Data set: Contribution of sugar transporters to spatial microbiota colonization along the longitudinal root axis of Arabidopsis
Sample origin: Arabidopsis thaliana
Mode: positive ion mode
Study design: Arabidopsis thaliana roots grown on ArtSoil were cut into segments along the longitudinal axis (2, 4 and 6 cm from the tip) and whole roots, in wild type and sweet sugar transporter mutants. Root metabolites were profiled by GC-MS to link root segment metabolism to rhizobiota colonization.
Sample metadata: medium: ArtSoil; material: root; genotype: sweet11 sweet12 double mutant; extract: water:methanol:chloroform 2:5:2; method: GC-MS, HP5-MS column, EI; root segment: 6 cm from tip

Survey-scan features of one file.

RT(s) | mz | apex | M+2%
1331 | 231.1 | 3.1e3 | -
1331 | 315.1 | 5.2e3 | 27
1331 | 299.0 | 4.3e3 | -
1332 | 258.0 | 2.0e3 | -
1339 | 467.4 | 2.3e3 | 16
1344 | 315.1 | 2.7e3 | -
1345 | 378.2 | 2.8e3 | -
1346 | 450.2 | 2.4e3 | -
1352 | 455.4 | 2.3e3 | 17
1360 | 134.0 | 4.5e3 | -
1361 | 119.0 | 6.1e3 | -
1365 | 361.2 | 1.2e4 | 20
1365 | 264.1 | 5.3e3 | -
1365 | 169.0 | 4.9e3 | -
1365 | 243.1 | 4.0e3 | -
1365 | 271.1 | 3.6e3 | -
1365 | 305.1 | 2.1e3 | -
1366 | 155.0 | 2.4e3 | -
1371 | 232.1 | 3.4e3 | -
1372 | 327.0 | 8.0e3 | -
1373 | 369.1 | 1.4e4 | 29
1373 | 267.0 | 1.2e4 | -
1373 | 265.0 | 5.7e3 | -
1373 | 297.1 | 4.8e3 | -
1373 | 328.0 | 3.8e3 | -
1373 | 339.0 | 3.5e3 | -
1373 | 399.0 | 3.2e3 | -
1373 | 417.0 | 2.8e3 | 22
1373 | 250.9 | 2.2e3 | -
1373 | 296.1 | 9.2e3 | -
1373 | 415.1 | 8.2e3 | -
1373 | 401.0 | 7.8e3 | -
1373 | 505.1 | 7.5e3 | 15
1373 | 279.0 | 4.9e3 | -
1373 | 145.0 | 3.3e3 | -
1373 | 461.0 | 2.4e3 | -
1373 | 489.1 | 2.3e3 | -
1373 | 325.9 | 2.0e3 | -
1373 | 577.1 | 2.0e3 | -
1373 | 205.0 | 4.9e3 | -
